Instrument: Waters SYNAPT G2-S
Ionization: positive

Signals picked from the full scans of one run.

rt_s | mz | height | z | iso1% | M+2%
272 | 359.051 | 5.0e2 | - | - | -
272 | 395.079 | 4.5e2 | - | - | -
272 | 137.097 | 3.5e2 | - | - | -
273 | 163.040 | 5.4e2 | - | - | -
273 | 166.972 | 4.3e2 | - | - | -
273 | 206.917 | 4.0e2 | - | - | -
275 | 257.081 | 5.0e3 | 1 | 13 | -
275 | 353.066 | 8.4e2 | - | - | -
275 | 123.044 | 4.4e2 | - | - | -
276 | 304.903 | 4.9e2 | - | - | -
277 | 179.991 | 1.0e3 | - | - | -
277 | 113.964 | 9.6e2 | - | - | -
278 | 226.144 | 1.2e3 | - | - | -
278 | 176.956 | 1.0e3 | - | - | -
278 | 266.137 | 5.3e2 | - | - | -
279 | 406.186 | 1.7e3 | - | - | -
279 | 372.238 | 8.3e2 | - | - | -
279 | 232.989 | 4.3e2 | - | - | -
279 | 109.102 | 3.5e2 | - | - | -
280 | 285.076 | 2.0e3 | - | - | -
280 | 238.066 | 9.4e2 | - | - | -
280 | 152.980 | 4.4e2 | - | - | -
281 | 150.092 | 2.1e3 | - | - | -
281 | 143.040 | 8.4e2 | - | - | -
281 | 208.982 | 7.6e2 | - | - | -
281 | 121.019 | 7.2e2 | - | - | -
281 | 447.092 | 5.8e2 | - | - | -
281 | 168.102 | 5.4e2 | - | - | -
281 | 253.178 | 4.6e2 | - | - | -
282 | 445.113 | 5.6e3 | 1 | 24 | 6
282 | 269.081 | 4.5e3 | - | - | -
282 | 149.014 | 5.1e2 | - | - | -
282 | 282.929 | 4.9e2 | - | - | -
283 | 103.009 | 2.1e3 | - | - | -
283 | 190.945 | 1.0e3 | - | - | -
283 | 146.029 | 3.9e2 | - | - | -
283 | 467.094 | 3.7e2 | - | - | -
283 | 310.935 | 3.6e2 | - | - | -
284 | 200.129 | 3.9e3 | 1 | 8 | -
284 | 226.103 | 9.6e2 | - | - | -
284 | 283.124 | 6.8e2 | - | - | -
284 | 284.119 | 6.3e2 | - | - | -
284 | 238.077 | 5.0e2 | - | - | -
284 | 198.107 | 4.6e2 | - | - | -
284 | 451.122 | 4.3e2 | - | - | -
284 | 275.091 | 4.2e2 | - | - | -
285 | 158.003 | 3.7e3 | - | - | -
285 | 144.035 | 8.8e2 | - | - | -
285 | 232.181 | 8.4e2 | - | - | -
285 | 125.097 | 8.1e2 | - | - | -
285 | 399.161 | 6.4e2 | - | - | -
285 | 270.091 | 6.0e2 | - | - | -
285 | 193.160 | 4.4e2 | - | - | -
285 | 222.110 | 4.1e2 | - | - | -
285 | 276.169 | 3.8e2 | - | - | -
285 | 218.939 | 3.5e2 | - | - | -
287 | 166.959 | 2.8e3 | - | - | -
287 | 250.956 | 1.5e3 | - | - | -
287 | 120.024 | 6.1e2 | - | - | -
287 | 201.150 | 5.8e2 | - | - | -
287 | 147.117 | 4.4e2 | - | - | -
288 | 209.981 | 4.1e2 | - | - | -
288 | 594.338 | 3.9e2 | - | - | -
288 | 192.940 | 3.5e2 | - | - | -
289 | 106.992 | 2.1e3 | - | - | -
289 | 253.156 | 5.4e2 | - | - | -
290 | 327.123 | 1.3e3 | - | - | -
290 | 271.076 | 1.2e3 | - | - | -
290 | 285.112 | 6.3e2 | - | - | -
290 | 249.147 | 4.6e2 | - | - | -
291 | 242.097 | 6.9e2 | - | - | -
291 | 132.004 | 5.4e2 | - | - | -
292 | 140.961 | 4.2e2 | - | - | -
292 | 345.189 | 4.1e2 | - | - | -
292 | 103.017 | 3.5e2 | - | - | -
292 | 288.090 | 3.5e2 | - | - | -
293 | 207.986 | 1.4e3 | - | - | -
293 | 138.964 | 1.3e3 | - | - | -
293 | 149.060 | 8.7e2 | - | - | -
293 | 267.156 | 5.3e2 | - | - | -
293 | 233.080 | 4.3e2 | - | - | -
293 | 360.150 | 3.8e2 | - | - | -
293 | 258.963 | 3.6e2 | - | - | -
294 | 184.969 | 5.8e2 | - | - | -
294 | 276.908 | 5.2e2 | - | - | -
295 | 334.912 | 4.2e2 | - | - | -
295 | 146.031 | 4.1e2 | - | - | -
296 | 299.093 | 7.9e2 | - | - | -
296 | 224.957 | 4.7e2 | - | - | -
297 | 218.977 | 9.7e2 | - | - | -
297 | 216.942 | 4.7e2 | - | - | -
297 | 226.926 | 4.3e2 | - | - | -
297 | 311.107 | 3.6e2 | - | - | -
299 | 222.961 | 2.5e3 | - | - | -
299 | 145.031 | 1.0e3 | - | - | -
300 | 204.951 | 3.1e3 | - | - | -
300 | 267.952 | 1.3e3 | 1 | 26 | -
300 | 125.987 | 8.2e2 | - | - | -
300 | 417.157 | 8.1e2 | - | - | -
300 | 141.959 | 7.6e2 | - | - | -
300 | 338.929 | 6.9e2 | - | - | -
300 | 254.921 | 6.1e2 | - | - | -
300 | 264.983 | 5.6e2 | - | - | -
300 | 254.934 | 4.6e2 | - | - | -
300 | 437.868 | 4.3e2 | - | - | -
300 | 239.958 | 4.0e2 | - | - | -
301 | 374.254 | 7.0e3 | 1 | 23 | -
301 | 164.108 | 1.1e3 | - | - | -
301 | 121.020 | 8.6e2 | - | - | -
301 | 196.962 | 8.5e2 | - | - | -
301 | 171.149 | 5.3e2 | - | - | -
301 | 181.986 | 5.2e2 | - | - | -
301 | 414.118 | 3.7e2 | - | - | -
301 | 436.774 | 3.6e2 | - | - | -
302 | 194.954 | 2.0e3 | - | - | -
302 | 344.153 | 1.2e3 | - | - | -
302 | 463.185 | 6.9e2 | - | - | -
302 | 194.118 | 6.0e2 | - | - | -
302 | 182.118 | 4.4e2 | - | - | -
303 | 411.163 | 2.5e3 | - | - | -
303 | 153.055 | 1.4e3 | - | - | -
303 | 150.092 | 1.1e3 | - | - | -
303 | 191.107 | 7.8e2 | - | - | -
303 | 180.986 | 7.4e2 | - | - | -
303 | 130.066 | 5.8e2 | - | - | -
303 | 377.118 | 3.8e2 | - | - | -
303 | 150.964 | 3.8e2 | - | - | -
304 | 200.129 | 4.9e3 | 1 | 11 | -
304 | 445.205 | 2.1e3 | 1 | 23 | -
304 | 209.118 | 1.8e3 | - | - | -
304 | 440.249 | 1.5e3 | - | - | -
304 | 226.103 | 7.5e2 | - | - | -
304 | 270.092 | 7.3e2 | - | - | -
304 | 125.097 | 6.5e2 | - | - | -
304 | 107.049 | 6.0e2 | - | - | -
304 | 286.201 | 6.0e2 | - | - | -
304 | 295.103 | 5.9e2 | - | - | -
304 | 235.188 | 5.7e2 | - | - | -
304 | 154.123 | 4.5e2 | - | - | -
304 | 222.111 | 4.4e2 | - | - | -
304 | 198.108 | 3.8e2 | - | - | -
305 | 130.008 | 4.4e3 | - | - | -
305 | 251.163 | 8.5e2 | - | - | -
305 | 242.097 | 5.6e2 | - | - | -
305 | 283.123 | 4.7e2 | - | - | -
305 | 206.918 | 4.7e2 | - | - | -
306 | 473.234 | 1.0e3 | - | - | -
307 | 110.009 | 4.2e2 | - | - | -
308 | 237.149 | 9.2e2 | - | - | -
308 | 301.071 | 7.5e2 | - | - | -
308 | 219.138 | 5.8e2 | - | - | -
308 | 156.975 | 4.3e2 | - | - | -
309 | 429.207 | 3.4e3 | 1 | 22 | -
309 | 225.110 | 1.9e3 | - | - | -
309 | 247.092 | 1.1e3 | - | - | -
309 | 333.071 | 1.1e3 | - | - | -
309 | 411.193 | 8.7e2 | - | - | -
311 | 273.092 | 3.7e3 | 1 | 17 | -
311 | 245.097 | 2.9e3 | - | - | -
311 | 268.113 | 2.9e3 | - | - | -
311 | 241.075 | 1.8e3 | - | - | -
311 | 305.064 | 1.6e3 | - | - | -
311 | 227.086 | 1.4e3 | - | - | -
311 | 443.196 | 8.0e2 | - | - | -
311 | 199.091 | 7.3e2 | - | - | -
311 | 253.143 | 5.7e2 | - | - | -
312 | 287.119 | 2.2e3 | - | - | -
312 | 255.081 | 2.1e3 | - | - | -
313 | 240.160 | 2.1e3 | - | - | -
313 | 209.136 | 1.4e3 | - | - | -
313 | 361.065 | 8.4e2 | - | - | -
316 | 505.098 | 5.2e3 | - | - | -
317 | 285.076 | 6.4e3 | - | - | -
317 | 344.153 | 2.9e3 | - | - | -
322 | 211.170 | 6.0e3 | - | - | -
332 | 266.139 | 1.6e3 | - | - | -
332 | 409.022 | 1.3e3 | - | - | -
332 | 896.881 | 1.2e3 | - | - | -
334 | 344.153 | 3.6e3 | - | - | -
338 | 177.164 | 2.7e3 | - | - | -
342 | 236.168 | 1.2e3 | - | - | -
344 | 244.155 | 6.9e3 | - | - | -
344 | 285.076 | 6.0e3 | - | - | -
345 | 266.137 | 4.1e3 | - | - | -
354 | 1098.427 | 7.3e3 | - | - | -
354 | 1110.961 | 6.8e3 | - | - | -
354 | 1035.630 | 6.8e3 | - | - | -
354 | 984.070 | 6.8e3 | - | - | -
354 | 1038.131 | 6.7e3 | 2 | 126 | -
354 | 1103.545 | 6.6e3 | - | - | -
354 | 1045.965 | 6.4e3 | - | - | -
354 | 1177.520 | 6.2e3 | - | - | -
354 | 1103.783 | 6.0e3 | - | - | -
354 | 1176.333 | 5.8e3 | - | - | -
354 | 1111.905 | 5.4e3 | - | - | -
354 | 1097.191 | 5.2e3 | - | - | -
355 | 1038.291 | 7.1e3 | 3 | 118 | -
355 | 1108.020 | 6.6e3 | - | - | -
355 | 1041.405 | 6.4e3 | - | - | -
355 | 1107.607 | 6.4e3 | - | - | -
355 | 984.015 | 6.1e3 | - | - | -
355 | 1045.908 | 5.8e3 | - | - | -
355 | 1043.461 | 5.3e3 | - | - | -
357 | 936.916 | 6.6e3 | - | - | -
357 | 1107.315 | 6.4e3 | - | - | -
357 | 892.207 | 6.3e3 | - | - | -
357 | 891.348 | 6.0e3 | - | - | -
357 | 1107.432 | 5.9e3 | - | - | -
357 | 1046.794 | 5.7e3 | - | - | -
358 | 1168.221 | 5.4e3 | - | - | -
362 | 1050.297 | 3.7e3 | - | - | -
367 | 1169.583 | 6.3e3 | - | - | -
369 | 1108.012 | 6.3e3 | - | - | -
370 | 1102.308 | 6.6e3 | - | - | -
371 | 995.391 | 3.7e3 | - | - | -
373 | 1050.800 | 4.4e3 | - | - | -
375 | 1050.855 | 6.5e3 | - | - | -
375 | 1182.206 | 6.0e3 | - | - | -
377 | 1112.551 | 4.9e3 | - | - | -
377 | 1101.665 | 4.2e3 | - | - | -
377 | 1112.731 | 2.2e3 | - | - | -
378 | 1182.025 | 4.1e3 | - | - | -
378 | 1166.147 | 2.8e3 | - | - | -
378 | 985.856 | 2.3e3 | - | - | -
378 | 1036.685 | 2.2e3 | - | - | -
378 | 1169.579 | 1.8e3 | - | - | -
378 | 1039.903 | 1.7e3 | - | - | -
378 | 945.515 | 1.5e3 | - | - | -
379 | 1112.258 | 6.4e3 | - | - | -
379 | 985.433 | 2.3e3 | - | - | -
379 | 936.613 | 2.2e3 | - | - | -
379 | 1036.960 | 2.1e3 | - | - | -
379 | 995.547 | 2.1e3 | - | - | -
379 | 986.012 | 1.3e3 | - | - | -
379 | 1057.974 | 1.0e3 | - | - | -
380 | 995.335 | 3.1e3 | - | - | -
380 | 1098.015 | 1.9e3 | - | - | -
380 | 1040.014 | 1.6e3 | - | - | -
380 | 1166.212 | 1.6e3 | - | - | -
380 | 1166.077 | 1.4e3 | - | - | -
380 | 1039.232 | 1.4e3 | - | - | -
380 | 1036.590 | 1.2e3 | - | - | -
380 | 1166.767 | 1.1e3 | - | - | -
381 | 1170.076 | 2.6e3 | - | - | -
381 | 1101.898 | 2.5e3 | - | - | -
381 | 1037.020 | 1.9e3 | - | - | -
381 | 1182.274 | 1.5e3 | - | - | -
381 | 1097.316 | 8.3e2 | - | - | -
382 | 1097.777 | 2.3e3 | - | - | -
382 | 985.540 | 2.2e3 | - | - | -
382 | 936.360 | 1.9e3 | - | - | -
382 | 892.014 | 1.2e3 | - | - | -
383 | 237.149 | 4.4e3 | - | - | -
383 | 1112.074 | 2.2e3 | - | - | -
383 | 1166.016 | 1.2e3 | 2 | 160 | -
383 | 1040.793 | 7.7e2 | - | - | -
384 | 985.694 | 2.1e3 | - | - | -
384 | 984.800 | 1.7e3 | - | - | -
384 | 1101.415 | 1.6e3 | - | - | -
384 | 945.669 | 1.6e3 | - | - | -
386 | 1100.488 | 1.3e3 | - | - | -
386 | 982.221 | 9.7e2 | - | - | -
386 | 1039.676 | 9.0e2 | - | - | -
387 | 982.387 | 4.2e3 | - | - | -
387 | 261.110 | 1.4e3 | - | - | -
387 | 1097.836 | 1.3e3 | - | - | -
389 | 1040.739 | 7.3e3 | - | - | -
389 | 1040.681 | 6.4e3 | - | - | -
389 | 1040.860 | 5.5e3 | - | - | -
389 | 1170.134 | 3.0e3 | - | - | -
389 | 1170.835 | 1.0e3 | - | - | -
391 | 1170.030 | 8.2e2 | - | - | -
391 | 1169.447 | 7.7e2 | - | - | -
392 | 1050.804 | 1.7e3 | - | - | -
392 | 985.488 | 1.0e3 | - | - | -
392 | 984.654 | 7.6e2 | - | - | -
392 | 1040.420 | 6.5e2 | - | - | -
393 | 425.215 | 1.3e3 | - | - | -
393 | 995.387 | 1.1e3 | - | - | -
393 | 982.435 | 8.0e2 | - | - | -
393 | 1169.574 | 7.6e2 | - | - | -
394 | 351.215 | 2.5e3 | - | - | -
394 | 439.358 | 1.7e3 | - | - | -
394 | 985.853 | 1.5e3 | - | - | -
394 | 936.509 | 1.3e3 | - | - | -
394 | 1040.117 | 7.4e2 | - | - | -
394 | 985.282 | 7.2e2 | - | - | -
395 | 455.226 | 2.8e3 | - | - | -
395 | 415.232 | 1.4e3 | - | - | -
395 | 1112.444 | 1.3e3 | - | - | -
395 | 1170.274 | 1.2e3 | - | - | -
395 | 1182.214 | 8.8e2 | - | - | -
395 | 166.959 | 6.8e2 | - | - | -
395 | 1170.343 | 6.8e2 | - | - | -
395 | 141.959 | 4.6e2 | - | - | -
396 | 1101.497 | 9.9e2 | - | - | -
396 | 1182.145 | 5.3e2 | - | - | -
397 | 972.477 | 7.7e2 | - | - | -
397 | 1100.509 | 5.8e2 | - | - | -
398 | 1040.633 | 1.1e3 | - | - | -
398 | 1050.533 | 9.4e2 | - | - | -
398 | 106.992 | 8.0e2 | - | - | -
398 | 1036.727 | 5.6e2 | - | - | -
399 | 1101.425 | 1.5e3 | - | - | -
399 | 161.133 | 7.4e2 | - | - | -
400 | 233.152 | 9.9e2 | - | - | -
400 | 1040.174 | 6.1e2 | - | - | -
401 | 235.133 | 4.4e3 | - | - | -
401 | 135.081 | 1.3e3 | - | - | -
401 | 193.122 | 1.3e3 | - | - | -
401 | 1101.663 | 1.1e3 | - | - | -
401 | 1040.063 | 7.1e2 | - | - | -
401 | 985.957 | 4.2e2 | - | - | -
401 | 1040.584 | 4.0e2 | - | - | -
401 | 1112.122 | 4.0e2 | - | - | -
402 | 1050.857 | 8.7e2 | - | - | -
402 | 1170.200 | 7.2e2 | - | - | -
402 | 138.964 | 4.5e2 | - | - | -
403 | 131.064 | 3.8e2 | - | - | -
405 | 250.178 | 1.6e3 | - | - | -
405 | 1100.539 | 7.8e2 | - | - | -
405 | 1112.386 | 7.0e2 | - | - | -
405 | 236.167 | 6.9e2 | - | - | -
405 | 1181.653 | 5.2e2 | - | - | -
406 | 179.143 | 4.1e3 | - | - | -
406 | 103.009 | 7.2e2 | - | - | -
406 | 175.149 | 4.4e2 | - | - | -
407 | 158.003 | 1.6e3 | - | - | -
407 | 209.154 | 8.8e2 | - | - | -
407 | 249.148 | 7.8e2 | - | - | -
407 | 171.149 | 4.6e2 | - | - | -
408 | 237.149 | 1.6e3 | - | - | -
408 | 253.144 | 1.1e3 | - | - | -
408 | 218.155 | 1.0e3 | - | - | -
408 | 353.231 | 9.5e2 | - | - | -
408 | 936.570 | 4.4e2 | - | - | -
408 | 1170.218 | 4.3e2 | - | - | -
409 | 225.196 | 7.6e2 | - | - | -
409 | 132.004 | 5.2e2 | - | - | -
409 | 277.141 | 4.1e2 | - | - | -
409 | 181.087 | 3.9e2 | - | - | -
410 | 555.310 | 3.7e3 | - | - | -
410 | 423.363 | 2.1e3 | - | - | -
410 | 1100.653 | 5.6e2 | - | - | -
410 | 250.957 | 4.5e2 | - | - | -
410 | 439.229 | 4.1e2 | - | - | -
411 | 219.139 | 2.6e3 | - | - | -
411 | 194.954 | 5.6e2 | - | - | -
411 | 357.167 | 5.0e2 | - | - | -
411 | 1101.900 | 4.4e2 | - | - | -
411 | 1112.551 | 4.2e2 | - | - | -
412 | 1101.430 | 5.4e2 | - | - | -
413 | 1040.738 | 4.4e2 | - | - | -
413 | 352.246 | 3.5e2 | - | - | -
414 | 1181.706 | 6.2e2 | - | - | -
414 | 1181.905 | 5.3e2 | - | - | -
415 | 297.145 | 3.6e2 | - | - | -
416 | 102.013 | 2.2e3 | - | - | -
416 | 1170.004 | 5.6e2 | - | - | -
416 | 113.964 | 5.6e2 | - | - | -
416 | 222.961 | 5.4e2 | - | - | -
418 | 555.310 | 6.7e3 | - | - | -
418 | 130.008 | 1.5e3 | - | - | -
420 | 1101.310 | 3.8e2 | - | - | -
421 | 221.152 | 3.5e3 | - | - | -
421 | 308.207 | 1.3e3 | - | - | -
421 | 334.236 | 7.7e2 | - | - | -
421 | 109.102 | 3.8e2 | - | - | -
422 | 207.985 | 3.5e2 | - | - | -
423 | 116.977 | 2.3e3 | - | - | -
425 | 309.209 | 4.2e2 | - | - | -
426 | 1069.558 | 3.6e3 | 1 | 54 | 18
426 | 828.437 | 4.1e2 | 1 | 75 | -
426 | 275.201 | 3.9e2 | - | - | -
427 | 196.962 | 4.0e2 | - | - | -
430 | 145.032 | 3.7e2 | - | - | -
431 | 335.218 | 7.0e2 | - | - | -
431 | 113.964 | 5.4e2 | - | - | -
432 | 277.217 | 6.0e2 | - | - | -
432 | 423.234 | 4.2e2 | - | - | -
433 | 796.413 | 1.3e3 | 1 | 53 | -
433 | 220.920 | 4.8e2 | - | - | -
433 | 248.914 | 4.0e2 | - | - | -
440 | 357.207 | 1.6e3 | - | - | -
440 | 121.019 | 3.7e2 | - | - | -
440 | 214.918 | 3.6e2 | - | - | -
442 | 228.269 | 1.1e3 | - | - | -
442 | 190.945 | 6.4e2 | - | - | -
442 | 336.251 | 4.8e2 | - | - | -
442 | 141.959 | 4.3e2 | - | - | -
442 | 295.227 | 3.9e2 | - | - | -
442 | 212.239 | 3.8e2 | - | - | -
443 | 131.004 | 5.6e2 | - | - | -
443 | 298.275 | 4.2e2 | - | - | -
445 | 119.086 | 4.1e3 | - | - | -
445 | 279.232 | 2.6e3 | 1 | 15 | -
445 | 337.235 | 1.1e3 | - | - | -
446 | 186.186 | 9.4e2 | - | - | -
448 | 334.236 | 8.5e2 | - | - | -
448 | 294.243 | 4.0e2 | - | - | -
